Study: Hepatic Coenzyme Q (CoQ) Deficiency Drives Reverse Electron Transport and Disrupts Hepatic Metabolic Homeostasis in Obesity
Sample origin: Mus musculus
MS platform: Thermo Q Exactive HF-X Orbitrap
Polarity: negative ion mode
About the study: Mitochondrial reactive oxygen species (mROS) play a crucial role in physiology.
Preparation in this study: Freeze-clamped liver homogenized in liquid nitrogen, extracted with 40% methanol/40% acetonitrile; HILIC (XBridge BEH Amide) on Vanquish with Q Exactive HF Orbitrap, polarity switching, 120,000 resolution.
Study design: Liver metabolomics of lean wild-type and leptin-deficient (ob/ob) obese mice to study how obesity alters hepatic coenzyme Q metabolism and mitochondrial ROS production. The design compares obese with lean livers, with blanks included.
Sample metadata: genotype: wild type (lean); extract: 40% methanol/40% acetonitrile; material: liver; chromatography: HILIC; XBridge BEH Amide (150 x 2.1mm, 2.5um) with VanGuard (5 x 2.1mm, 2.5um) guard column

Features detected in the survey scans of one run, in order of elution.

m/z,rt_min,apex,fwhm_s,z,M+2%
181.917,10.97,2.4e4,19,-,-
121.030,10.99,1.4e5,46,-,-
90.971,10.99,1.3e5,35,-,-
270.943,10.99,1.3e5,148,-,-
103.957,10.99,1.2e5,22,-,-
188.940,10.99,1.1e5,143,-,-
146.966,11.05,6.1e4,27,-,-
665.215,11.05,2.1e4,13,-,-
356.104,11.07,2.4e4,25,-,-
114.902,11.09,1.2e5,19,-,-
352.946,11.11,5.2e4,149,-,-
452.893,11.11,2.1e4,87,-,-
113.025,11.11,2.0e4,25,-,-
82.030,11.14,9.4e4,13,-,-
182.989,11.14,2.8e4,179,-,-
158.910,11.18,1.3e5,20,-,-
181.917,11.21,2.2e4,9,-,-
95.980,11.28,1.3e5,84,-,-
742.069,11.28,8.3e4,7,1,-
310.935,11.28,6.8e4,134,-,-
345.016,11.28,1.9e4,190,-,-
434.949,11.28,1.8e4,146,-,-
114.902,11.31,1.4e5,29,-,-
162.960,11.31,1.4e5,148,-,-
156.944,11.31,3.3e4,16,-,-
134.973,11.33,3.1e4,140,-,-
140.986,11.35,2.4e4,13,-,-
121.030,11.40,1.4e5,17,-,-
294.904,11.42,4.3e4,132,-,-
176.843,11.42,2.4e4,131,-,-
90.971,11.45,1.6e5,37,-,-
100.986,11.45,1.5e5,199,-,-
246.981,11.45,1.4e5,249,-,-
103.957,11.45,1.2e5,23,-,-
78.959,11.45,1.2e5,14,-,-
125.900,11.45,1.2e5,52,-,-
228.932,11.45,1.0e5,132,-,-
82.030,11.45,9.7e4,14,-,-
286.974,11.45,8.8e4,202,-,-
142.996,11.45,8.1e4,311,-,-
376.907,11.45,3.2e4,126,-,-
368.977,11.45,3.1e4,121,-,-
236.879,11.45,2.9e4,124,-,-
392.938,11.45,2.5e4,144,-,-
334.896,11.45,2.1e4,125,-,-
222.915,11.45,2.0e4,126,-,-
468.924,11.45,1.9e4,160,-,-
505.988,11.47,4.8e4,27,-,-
238.878,11.47,2.7e4,133,-,-
125.900,11.59,1.1e5,84,-,-
82.030,11.59,1.1e5,8,-,-
181.917,11.61,2.3e4,30,-,-
96.976,11.66,1.5e5,19,-,-
179.038,11.66,7.9e4,83,-,-
156.944,11.66,2.9e4,21,-,-
423.030,11.66,2.7e4,21,-,-
157.872,11.66,1.9e4,26,-,-
103.957,11.68,1.2e5,14,-,-
270.003,11.68,9.7e4,110,-,-
271.999,11.68,3.7e4,104,-,-
141.047,11.68,2.2e4,8,-,-
158.911,11.73,1.0e5,15,-,-
141.048,11.80,1.9e4,7,-,-
114.902,11.82,1.2e5,48,-,-
103.957,11.97,1.2e5,17,-,-
103.957,12.07,1.1e5,115,-,-
212.835,12.07,2.4e4,123,-,-
214.833,12.07,2.2e4,108,-,-
146.909,12.07,2.2e4,117,-,-
136.863,12.22,1.8e5,7,-,-
181.917,12.24,2.0e4,97,-,-
206.950,12.24,2.0e4,55,-,-
146.966,12.39,7.8e4,40,-,-
141.048,12.39,1.9e4,22,-,-
141.048,12.46,1.8e4,12,-,-
196.903,12.50,1.9e4,29,-,-
178.904,12.58,2.5e4,111,-,-
140.986,12.58,2.3e4,42,-,-
404.971,12.63,3.8e4,121,-,-
374.993,12.65,2.3e4,36,-,-
232.764,12.73,1.2e5,17,-,-
234.762,12.73,8.2e4,17,-,-
381.009,12.73,6.3e4,36,1,-
251.961,12.73,4.1e4,19,-,-
444.963,12.73,3.2e4,59,-,-
305.023,12.73,3.1e4,39,-,-
236.759,12.73,3.0e4,16,-,-
421.002,12.73,2.7e4,39,-,-
332.982,12.73,2.3e4,32,-,-
438.946,12.73,2.0e4,36,-,-
180.935,12.73,1.9e4,20,-,-
192.955,12.73,1.8e4,135,-,-
213.086,12.80,1.1e5,16,1,-
131.035,12.80,5.9e4,43,-,-
253.959,12.80,1.8e4,22,-,-
158.911,12.82,1.5e5,29,-,-
117.019,12.82,7.1e4,29,-,-
263.013,12.82,2.9e4,227,-,-
171.075,12.82,2.2e4,19,-,-
212.801,12.82,1.8e4,20,-,-
